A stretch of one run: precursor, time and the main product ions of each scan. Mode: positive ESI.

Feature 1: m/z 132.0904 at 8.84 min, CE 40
87.056,0.04;
90.055,1.00

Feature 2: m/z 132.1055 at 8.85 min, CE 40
87.055,0.04;
90.055,1.00

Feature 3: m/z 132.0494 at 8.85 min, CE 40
87.056,0.04;
90.055,1.00

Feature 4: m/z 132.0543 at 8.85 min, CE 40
87.056,0.04;
90.055,1.00

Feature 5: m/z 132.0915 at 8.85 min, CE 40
87.056,0.05;
90.055,1.00

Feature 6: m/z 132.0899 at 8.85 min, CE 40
87.055,0.04;
90.055,1.00

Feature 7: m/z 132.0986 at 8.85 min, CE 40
87.056,0.04;
90.055,1.00;
114.067,0.03

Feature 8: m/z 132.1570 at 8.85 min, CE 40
87.056,0.04;
90.055,1.00;
114.067,0.03

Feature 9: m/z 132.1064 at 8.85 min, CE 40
87.056,0.04;
90.055,1.00;
114.067,0.03

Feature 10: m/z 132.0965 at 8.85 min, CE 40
87.056,0.05;
90.055,1.00

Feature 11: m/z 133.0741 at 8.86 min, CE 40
88.058,0.05;
90.055,0.50;
91.052,0.13;
91.058,1.00

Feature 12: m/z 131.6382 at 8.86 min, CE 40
87.055,0.05;
90.055,1.00;
114.067,0.03

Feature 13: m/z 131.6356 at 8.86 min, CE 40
87.056,0.05;
90.055,1.00;
114.067,0.04

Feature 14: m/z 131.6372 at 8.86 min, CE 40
87.056,0.04;
90.055,1.00;
114.067,0.03

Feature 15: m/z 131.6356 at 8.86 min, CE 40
87.056,0.05;
90.055,1.00

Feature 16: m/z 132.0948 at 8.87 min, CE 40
87.056,0.05;
90.055,1.00

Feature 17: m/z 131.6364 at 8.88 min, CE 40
87.056,0.04;
90.055,1.00

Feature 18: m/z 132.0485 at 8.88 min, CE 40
87.056,0.04;
90.055,1.00

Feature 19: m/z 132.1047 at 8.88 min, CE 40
87.056,0.04;
90.055,1.00;
114.067,0.03

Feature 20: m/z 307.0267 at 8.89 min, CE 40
306.945,0.01;
307.027,1.00

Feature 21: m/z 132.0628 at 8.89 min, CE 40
87.055,0.03;
90.055,1.00;
114.066,0.03

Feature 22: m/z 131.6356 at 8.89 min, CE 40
87.055,0.04;
90.055,1.00;
114.066,0.03

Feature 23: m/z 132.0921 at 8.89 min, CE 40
87.056,0.05;
90.055,1.00;
114.067,0.03

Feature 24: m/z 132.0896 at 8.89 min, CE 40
87.056,0.05;
90.055,1.00

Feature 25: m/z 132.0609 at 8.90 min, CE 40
87.055,0.04;
90.055,1.00

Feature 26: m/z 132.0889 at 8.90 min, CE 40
87.055,0.05;
90.055,1.00;
114.067,0.03

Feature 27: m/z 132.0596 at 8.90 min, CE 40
87.056,0.04;
90.055,1.00

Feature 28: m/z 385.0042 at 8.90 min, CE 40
203.053,0.02;
205.059,0.02;
304.218,0.02;
332.105,0.02;
385.005,1.00

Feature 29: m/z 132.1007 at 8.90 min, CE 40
87.056,0.04;
90.055,1.00;
114.067,0.03

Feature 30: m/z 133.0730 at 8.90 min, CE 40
58.969,0.04;
85.074,0.05;
88.059,0.04;
90.055,0.50;
91.058,1.00;
115.845,0.04;
116.054,0.05

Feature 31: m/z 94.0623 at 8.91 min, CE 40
53.686,0.21;
94.065,1.00

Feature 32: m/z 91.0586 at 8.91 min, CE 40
57.234,0.13;
65.039,1.00;
66.341,0.13;
67.338,0.15;
69.716,0.13;
87.071,0.14

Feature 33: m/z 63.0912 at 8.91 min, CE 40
63.091,1.00

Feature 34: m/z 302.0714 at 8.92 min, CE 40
132.077,0.26;
171.113,0.19;
214.067,0.17;
226.022,0.16;
231.012,0.15;
231.091,0.21;
249.023,0.18;
267.036,0.21;
302.070,1.00

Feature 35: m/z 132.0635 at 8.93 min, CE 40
87.055,0.06;
90.055,1.00

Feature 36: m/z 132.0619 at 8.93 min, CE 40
87.056,0.04;
90.055,1.00;
114.066,0.04

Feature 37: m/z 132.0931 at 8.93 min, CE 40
87.056,0.05;
90.055,1.00

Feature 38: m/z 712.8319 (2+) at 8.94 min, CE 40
102.055,0.27;
118.087,0.55;
120.081,0.63;
129.103,1.00;
140.071,0.19;
169.062,0.17;
175.108,0.62;
203.104,0.33;
231.097,0.21;
289.151,0.27;
505.228,0.39;
660.290,0.22;
703.825,0.22;
712.838,0.31;
807.355,0.23;
920.437,0.41;
921.444,0.20;
1136.505,0.21

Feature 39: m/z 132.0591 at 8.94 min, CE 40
90.055,1.00

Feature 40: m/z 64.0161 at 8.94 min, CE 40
50.916,0.83;
51.293,0.75;
51.459,0.88;
52.000,0.74;
52.429,0.78;
52.656,0.75;
54.636,0.79;
56.765,0.73;
56.790,1.00;
56.810,0.77;
59.651,0.75;
60.119,0.77;
60.578,0.78;
61.032,0.96;
61.181,0.75;
61.255,0.78;
61.322,0.74;
61.757,0.93

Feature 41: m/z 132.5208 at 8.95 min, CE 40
52.925,0.08;
90.055,1.00;
113.153,0.08;
122.938,0.10

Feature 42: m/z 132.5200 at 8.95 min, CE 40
51.930,0.06;
90.055,1.00;
91.059,0.07

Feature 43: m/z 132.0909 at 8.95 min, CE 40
87.055,0.04;
90.055,1.00

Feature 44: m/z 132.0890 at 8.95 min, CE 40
56.072,0.03;
90.055,1.00

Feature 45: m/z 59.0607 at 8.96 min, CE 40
58.066,0.01;
59.061,1.00

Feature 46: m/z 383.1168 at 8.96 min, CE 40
159.007,0.19;
159.031,0.13;
165.140,0.14;
193.135,0.85;
203.053,1.00;
261.718,0.10;
313.175,0.24;
327.077,0.17;
365.205,0.12

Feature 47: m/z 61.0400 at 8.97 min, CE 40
50.391,0.01;
53.617,0.01;
53.634,0.02;
61.040,1.00

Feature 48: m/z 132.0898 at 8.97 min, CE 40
52.039,0.04;
65.438,0.04;
68.677,0.04;
90.055,1.00

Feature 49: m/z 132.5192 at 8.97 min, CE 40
66.017,0.11;
90.055,1.00;
110.993,0.14

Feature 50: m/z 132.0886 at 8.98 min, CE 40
57.919,0.06;
76.041,0.07;
90.055,1.00

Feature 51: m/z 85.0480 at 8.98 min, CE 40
56.050,0.09;
57.034,0.05;
57.053,0.29;
68.024,0.05;
85.048,1.00

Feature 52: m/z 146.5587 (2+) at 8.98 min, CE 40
55.362,0.15;
71.997,0.18;
75.105,0.16;
76.156,0.16;
84.045,1.00;
130.050,0.69;
141.608,0.18;
150.478,0.17;
151.067,0.17;
170.001,0.20;
184.713,0.18;
231.860,0.19

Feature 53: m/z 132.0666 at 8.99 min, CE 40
87.055,0.05;
90.055,1.00;
114.066,0.03

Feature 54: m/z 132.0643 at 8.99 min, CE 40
87.056,0.04;
90.055,1.00

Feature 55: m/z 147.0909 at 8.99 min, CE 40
58.401,0.14;
70.199,0.15;
84.045,1.00;
105.720,0.13;
130.050,0.55;
131.422,0.15

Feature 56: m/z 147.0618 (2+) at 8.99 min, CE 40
51.111,0.18;
84.045,1.00;
126.644,0.20;
130.050,0.95;
133.346,0.20;
152.513,0.21;
156.413,0.19;
162.691,0.18;
173.839,0.18;
205.191,0.23;
233.501,0.20

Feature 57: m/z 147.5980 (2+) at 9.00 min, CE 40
67.178,0.05;
82.746,0.04;
84.045,1.00;
84.329,0.05;
85.048,0.12;
87.998,0.05;
130.050,0.92;
131.053,0.18;
259.510,0.05

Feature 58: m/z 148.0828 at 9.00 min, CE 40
80.052,0.19;
84.044,0.47;
85.048,1.00;
131.053,0.78

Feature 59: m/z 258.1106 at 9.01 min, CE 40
60.081,0.06;
86.097,0.15;
104.107,1.00;
125.000,0.25;
184.074,0.11;
258.111,0.41

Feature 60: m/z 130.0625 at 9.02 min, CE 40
84.045,1.00;
85.029,0.07;
102.055,0.04

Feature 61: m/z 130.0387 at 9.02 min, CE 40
84.045,1.00;
85.029,0.06;
102.055,0.03

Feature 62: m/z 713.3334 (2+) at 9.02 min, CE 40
102.055,0.27;
115.051,0.22;
118.087,0.68;
120.081,0.59;
129.103,1.00;
140.071,0.18;
169.061,0.17;
175.108,0.72;
203.102,0.29;
226.119,0.18;
231.097,0.25;
289.152,0.28;
505.226,0.39;
660.289,0.19;
704.331,0.16;
713.334,0.25;
920.438,0.39;
921.440,0.24

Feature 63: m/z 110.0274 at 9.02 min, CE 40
92.017,1.00;
110.027,0.71

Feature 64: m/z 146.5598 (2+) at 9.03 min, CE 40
84.045,1.00;
101.071,0.06;
130.050,0.89

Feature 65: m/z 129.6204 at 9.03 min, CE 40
56.050,0.04;
84.045,1.00;
85.029,0.06

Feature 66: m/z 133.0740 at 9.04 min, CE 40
74.901,0.05;
90.055,0.56;
91.058,1.00

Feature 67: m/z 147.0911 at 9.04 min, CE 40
54.578,0.12;
59.732,0.13;
61.269,0.13;
75.854,0.19;
77.954,0.13;
84.045,1.00;
89.396,0.13;
130.050,0.44

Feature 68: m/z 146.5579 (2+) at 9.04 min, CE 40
84.045,1.00;
101.071,0.06;
102.055,0.04;
130.050,0.78

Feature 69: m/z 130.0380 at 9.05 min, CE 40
84.045,1.00;
85.029,0.05;
102.055,0.04

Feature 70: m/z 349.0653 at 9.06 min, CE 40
74.962,0.05;
92.972,0.04;
98.975,0.04;
116.001,0.28;
116.985,0.16;
132.991,0.07;
156.991,0.03;
159.007,1.00;
177.017,0.19;
221.007,0.06;
331.053,0.12;
332.039,0.15;
349.063,0.24

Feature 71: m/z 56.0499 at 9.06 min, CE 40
56.050,1.00

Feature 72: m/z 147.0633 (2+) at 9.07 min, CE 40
75.190,0.10;
76.960,0.10;
84.045,1.00;
130.050,0.53;
291.734,0.10

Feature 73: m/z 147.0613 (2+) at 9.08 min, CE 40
54.604,0.11;
56.242,0.10;
57.720,0.14;
64.708,0.10;
76.602,0.12;
84.045,1.00;
130.050,0.66;
241.333,0.11;
243.118,0.13;
281.312,0.12

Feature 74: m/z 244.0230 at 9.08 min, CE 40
74.962,0.10;
91.054,0.04;
92.972,0.08;
98.974,0.05;
116.001,0.34;
116.985,0.27;
117.980,0.03;
131.086,0.05;
132.991,0.09;
133.975,0.05;
141.091,0.04;
159.007,1.00;
159.991,0.05;
177.017,0.24;
202.997,0.04;
216.140,0.04;
221.007,0.22

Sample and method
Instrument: Thermo Q Exactive HF-X Orbitrap
Preparation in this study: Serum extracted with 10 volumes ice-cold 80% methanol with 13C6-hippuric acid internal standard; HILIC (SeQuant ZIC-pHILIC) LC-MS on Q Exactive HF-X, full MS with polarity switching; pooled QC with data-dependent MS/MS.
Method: positive ion data-dependent MS/MS
Run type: pooled QC
Run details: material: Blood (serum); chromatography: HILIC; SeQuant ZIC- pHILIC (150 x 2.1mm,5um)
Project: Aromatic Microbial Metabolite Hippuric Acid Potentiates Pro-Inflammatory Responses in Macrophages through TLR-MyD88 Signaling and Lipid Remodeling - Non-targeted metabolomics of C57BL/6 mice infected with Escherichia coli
